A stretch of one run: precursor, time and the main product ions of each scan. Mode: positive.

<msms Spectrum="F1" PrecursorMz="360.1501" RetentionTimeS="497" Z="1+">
<mz_values>110.9759 153.1366 154.9852 156.9538 170.7907 265.2485 269.0466 269.9662 271.9629 283.0630 320.8541 329.0826 330.8505 342.1580 343.2654</mz_values>
<intensity_values>8 8 10 9 8 10 10 27 21 100 98 25 49 15 19</intensity_values>
</msms>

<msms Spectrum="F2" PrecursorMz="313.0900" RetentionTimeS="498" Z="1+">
<mz_values>91.0377 107.0520 109.0486 207.0323 208.0322 209.0288 211.0079 223.0273 224.0273 225.0419 226.0431 226.9965 227.0140 227.0393 229.0188 241.0375 242.0384 243.0341 271.1670</mz_values>
<intensity_values>4 18 4 19 17 31 7 19 21 56 53 3 3 100 3 31 26 54 5</intensity_values>
</msms>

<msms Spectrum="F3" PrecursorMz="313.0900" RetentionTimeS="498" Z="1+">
<mz_values>73.0719 85.0955 89.0510 149.0620 177.1903 197.0996 201.1094 206.9609 208.1055 209.0545 211.1616 215.1335 223.1127 224.1790 225.1265 226.1872 227.0906 240.7454 243.1381 251.3152 253.1826 255.2846 271.2659 280.2501 281.3249 285.3583 294.2759 295.2951</mz_values>
<intensity_values>14 24 10 8 10 14 8 46 20 78 7 16 31 14 100 13 18 20 52 13 24 9 30 14 30 17 8 75</intensity_values>
</msms>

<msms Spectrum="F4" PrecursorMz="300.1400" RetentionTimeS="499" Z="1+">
<mz_values>90.1036 138.0917 140.0846 152.0705 164.9581 168.1053 183.1516 184.0946 193.1042 195.1913 197.2334 199.1609 216.0079 221.1066 223.0094 226.2196 237.2788 240.1709 242.2265 243.2724 258.1159 264.3028 265.1418 268.2259 272.3097 273.2211 282.1552 283.2545</mz_values>
<intensity_values>4 3 8 6 7 2 5 2 4 11 13 5 3 3 4 15 3 6 4 4 9 22 5 16 9 6 100 63</intensity_values>
</msms>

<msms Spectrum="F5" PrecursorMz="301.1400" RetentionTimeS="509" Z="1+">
<mz_values>240.2325 301.1433</mz_values>
<intensity_values>2 100</intensity_values>
</msms>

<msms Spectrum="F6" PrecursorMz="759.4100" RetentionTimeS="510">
<mz_values>184.0733 241.0625 245.0941 301.1551 371.1963 401.2087 645.2922 661.4437 701.3583</mz_values>
<intensity_values>15 6 10 4 4 100 2 3 47</intensity_values>
</msms>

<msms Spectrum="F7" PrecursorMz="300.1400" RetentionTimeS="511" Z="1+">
<mz_values>94.0424 97.1084 104.0575 109.0015 113.0318 143.9701 168.2194 173.0945 179.0462 181.0488 183.1340 196.0651 199.2232 211.2275 218.2155 225.2636 226.1382 230.0752 240.0198 243.1608 247.9470 251.2714 258.2337 259.2105 267.1794 272.1269 282.2646 283.1653</mz_values>
<intensity_values>5 13 6 7 6 10 11 6 15 5 7 10 6 6 11 5 6 7 5 31 14 10 29 19 8 12 100 73</intensity_values>
</msms>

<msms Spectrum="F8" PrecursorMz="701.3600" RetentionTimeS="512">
<mz_values>189.0311 241.0625 245.0937 301.1559 371.1978 401.2086 701.3580</mz_values>
<intensity_values>4 13 20 3 4 100 9</intensity_values>
</msms>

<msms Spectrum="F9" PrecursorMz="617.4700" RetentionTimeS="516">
<mz_values>319.2434 335.1335 336.1646 337.1640 338.1808 339.1602 557.2816 598.4307 599.3858</mz_values>
<intensity_values>3 7 6 100 3 85 2 2 15</intensity_values>
</msms>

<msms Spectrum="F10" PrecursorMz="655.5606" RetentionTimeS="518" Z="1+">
<mz_values>104.9921 115.1377 227.1726 271.9274 290.1172 301.1402 301.2109 373.1639 375.1822 377.1962 377.2424 414.8777 507.3237 518.2466 573.4138 604.2423 607.1192</mz_values>
<intensity_values>10 2 2 2 2 9 100 6 27 5 2 2 2 3 6 2 2</intensity_values>
</msms>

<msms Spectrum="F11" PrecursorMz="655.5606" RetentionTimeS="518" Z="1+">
<mz_values>257.2603 301.2778 323.0418 357.4299 373.2351 374.2185 375.1489 377.1664 381.2301 525.4088 557.4875 569.6414 570.4116 573.5132 579.3492 592.2736 595.4999 596.6688 597.4871 599.3408 613.3513 614.5279 619.3970 620.3356 623.5404 628.3319 637.5266 638.5002</mz_values>
<intensity_values>4 100 5 6 19 9 54 28 5 4 4 6 5 38 4 5 8 5 46 10 5 6 8 7 4 4 31 28</intensity_values>
</msms>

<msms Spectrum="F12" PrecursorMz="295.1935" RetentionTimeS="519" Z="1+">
<mz_values>97.0457 122.9560 135.0762 137.1001 149.0855 151.1075 163.0457 165.0982 168.8660 171.1236 179.2296 195.1119 197.1339 207.0845 209.0758 221.1379 235.2207 236.0500 237.0904 241.1756 245.2431 249.1260 251.0912 253.1003 263.1674 267.2033 276.2667 277.1328</mz_values>
<intensity_values>3 5 3 8 6 3 4 3 3 4 4 3 4 3 3 7 9 3 9 3 4 8 3 5 17 5 6 100</intensity_values>
</msms>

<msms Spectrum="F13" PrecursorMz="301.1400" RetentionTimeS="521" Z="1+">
<mz_values>240.2316 301.1432</mz_values>
<intensity_values>2 100</intensity_values>
</msms>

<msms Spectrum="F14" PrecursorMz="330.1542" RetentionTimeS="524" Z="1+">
<mz_values>97.0977 137.0249 144.9597 165.1447 169.1403 183.1520 185.1618 186.0798 187.1160 197.1806 198.2235 207.1222 213.0984 217.2393 239.2128 255.1677 258.0235 268.2619 269.2881 271.1801 272.1607 295.1295 298.0951 301.2343 302.9859 311.2194 312.2142 313.2569</mz_values>
<intensity_values>3 6 7 4 5 5 3 26 9 5 5 100 3 3 3 4 11 44 15 6 12 5 4 6 3 13 25 33</intensity_values>
</msms>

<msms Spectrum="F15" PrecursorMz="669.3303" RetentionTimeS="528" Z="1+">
<mz_values>181.0262 189.0313 227.0471 245.0939 283.1093 313.1201 339.1721 353.1881 369.1828 383.1981 501.1447 557.2068 613.2689 669.3315</mz_values>
<intensity_values>18 3 3 8 12 30 3 3 100 4 4 54 97 47</intensity_values>
</msms>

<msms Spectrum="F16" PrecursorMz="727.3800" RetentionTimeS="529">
<mz_values>184.1150 327.2299 425.2542 445.1746 493.1595 494.4791 495.3338 579.5001 597.4135 613.1976 629.4056 632.9738 639.5273 641.4114 642.3613 654.2994 664.2006 666.4265 667.4327 668.3344 669.2297 679.6509 691.5165 699.5060 700.3998 709.1818 710.2155 711.0085</mz_values>
<intensity_values>10 38 8 8 9 8 8 8 8 17 9 14 9 22 30 10 11 8 44 9 100 17 27 12 16 45 14 10</intensity_values>
</msms>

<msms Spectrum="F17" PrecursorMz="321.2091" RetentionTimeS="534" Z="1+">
<mz_values>97.0672 109.1331 125.0085 133.1390 136.9871 148.9036 177.1034 179.2078 195.1919 201.1869 207.2380 209.1904 233.1982 235.2254 237.2529 243.2512 247.1940 248.8115 261.0944 263.1872 275.2138 279.1657 285.3228 286.2897 293.3156 302.2670 303.3263 304.2496</mz_values>
<intensity_values>3 10 4 4 4 7 4 5 12 4 4 6 15 4 4 3 5 4 11 9 9 8 8 5 4 7 100 15</intensity_values>
</msms>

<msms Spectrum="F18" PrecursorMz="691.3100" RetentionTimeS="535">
<mz_values>183.9791 185.0195 309.2594 327.1501 357.1086 371.2972 387.1516 411.2438 413.2922 517.3527 592.5256 593.4381 605.4370 617.5120 625.5459 631.4209 632.4335 633.3542 635.2390 636.1739 659.5298 661.3209 662.3484 672.5698 673.5676 674.4131 682.1331</mz_values>
<intensity_values>100 10 4 18 4 4 3 4 11 4 3 5 4 4 5 11 4 10 14 4 7 5 4 10 25 21 5</intensity_values>
</msms>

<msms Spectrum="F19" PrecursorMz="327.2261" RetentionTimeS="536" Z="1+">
<mz_values>123.0292 133.0980 137.1404 164.1211 175.1422 177.0881 179.0810 195.0620 197.0236 211.0758 215.0306 225.2402 239.1523 251.0952 253.1461 257.2459 265.2418 266.2086 267.2820 268.2993 269.2491 271.2989 281.3181 285.1494 291.2731 295.2227 309.2439 310.2210</mz_values>
<intensity_values>20 42 26 11 11 16 9 11 26 9 11 10 23 82 20 10 15 12 37 17 19 11 15 44 12 21 100 22</intensity_values>
</msms>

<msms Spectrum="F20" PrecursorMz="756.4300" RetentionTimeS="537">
<mz_values>436.1761 473.3428 498.6570 590.4612 613.2736 626.4460 627.5660 635.4905 636.4139 658.4615 661.2817 662.5886 669.4503 671.3065 679.7646 682.6200 687.8399 693.4918 696.8912 697.5222 698.5291 713.4611 719.8977 720.4996 737.4371 738.4779 739.4418 756.4373</mz_values>
<intensity_values>11 9 7 5 25 8 6 10 7 46 24 9 100 51 8 6 5 5 14 22 20 32 5 7 8 29 13 57</intensity_values>
</msms>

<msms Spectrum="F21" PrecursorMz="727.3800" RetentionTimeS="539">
<mz_values>327.1148 328.2441 411.3392 534.7176 546.2060 547.3123 553.2164 583.5254 591.4544 641.8130 642.5156 646.5193 652.7793 653.3850 666.3109 667.4731 669.2581 674.0564 680.3141 690.2006 691.3258 695.3928 700.2903 705.0503 708.4409 709.3759 710.4312 727.3710</mz_values>
<intensity_values>98 20 14 13 12 16 11 18 12 28 45 11 10 14 17 68 93 12 13 11 20 14 38 13 18 53 25 100</intensity_values>
</msms>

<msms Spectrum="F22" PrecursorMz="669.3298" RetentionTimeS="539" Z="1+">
<mz_values>181.0260 189.0308 195.0416 227.0464 245.0935 283.1091 313.1197 353.1869 369.1823 383.1963 501.1440 557.2059 613.2681 669.3281</mz_values>
<intensity_values>20 3 2 3 8 12 32 3 100 3 4 51 82 30</intensity_values>
</msms>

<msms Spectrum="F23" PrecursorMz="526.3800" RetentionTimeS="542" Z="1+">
<mz_values>104.1068 105.1101 184.0732 185.0768 186.0776 343.3106 507.3636 508.3663 526.3768</mz_values>
<intensity_values>41 12 100 36 23 2 2 12 33</intensity_values>
</msms>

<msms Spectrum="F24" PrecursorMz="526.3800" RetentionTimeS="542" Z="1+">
<mz_values>183.9774 184.9901 185.9707 506.3635 507.3118 508.2946</mz_values>
<intensity_values>29 11 5 4 52 100</intensity_values>
</msms>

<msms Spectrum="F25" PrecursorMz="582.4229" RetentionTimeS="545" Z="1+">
<mz_values>101.9708 104.1065 124.8733 161.9199 171.9860 173.1203 176.9228 252.1521 283.2632 443.2354 526.1849</mz_values>
<intensity_values>15 63 13 15 15 16 14 22 100 20 42</intensity_values>
</msms>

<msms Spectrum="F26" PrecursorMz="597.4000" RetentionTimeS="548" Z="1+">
<mz_values>219.1742</mz_values>
<intensity_values>100</intensity_values>
</msms>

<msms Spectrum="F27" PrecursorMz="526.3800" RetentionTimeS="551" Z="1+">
<mz_values>104.1067 105.1101 184.0731 185.0768 186.0776 343.3110 508.3664 526.3766</mz_values>
<intensity_values>42 12 100 38 25 2 13 34</intensity_values>
</msms>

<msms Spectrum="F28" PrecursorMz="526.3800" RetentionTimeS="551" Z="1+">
<mz_values>183.9908 185.0087 186.0037 506.3383 507.3889 508.3152</mz_values>
<intensity_values>17 8 5 4 14 100</intensity_values>
</msms>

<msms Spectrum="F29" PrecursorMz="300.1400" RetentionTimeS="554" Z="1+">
<mz_values>97.0680 98.0029 105.9885 117.0285 126.0187 130.9727 137.1374 152.9484 161.0439 172.2200 194.0906 202.9275 208.1837 215.7513 217.1992 222.2296 225.2284 226.0190 235.0206 240.1468 258.1097 259.0299 265.2045 271.2770 272.0329 280.9430 282.2210 283.2487</mz_values>
<intensity_values>11 6 3 7 3 4 6 6 7 7 3 6 5 11 4 4 6 3 10 7 8 6 6 7 2 2 100 97</intensity_values>
</msms>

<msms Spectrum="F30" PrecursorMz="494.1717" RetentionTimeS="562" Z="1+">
<mz_values>281.2846 334.2326 349.3343 356.1052 357.2387 358.1688 364.3246 372.1165 405.8557 409.4776 422.3803 423.3196 429.3467 433.3083 434.4111 435.4838 436.2867 448.4464 449.4721 452.3460 457.4578 458.4697 462.2153 475.4439 476.3474 477.2537 477.8811 485.3994</mz_values>
<intensity_values>17 10 8 10 9 12 14 13 12 12 9 9 8 10 16 26 10 7 9 14 9 16 9 56 100 85 24 27</intensity_values>
</msms>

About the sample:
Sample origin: Homo sapiens
MS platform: LTQ Velos ETD
Sample: clinical group: undiagnosed disease network participant (proband or relative); material: blood plasma; method: LC-MS/MS lipidomics positive mode
Project: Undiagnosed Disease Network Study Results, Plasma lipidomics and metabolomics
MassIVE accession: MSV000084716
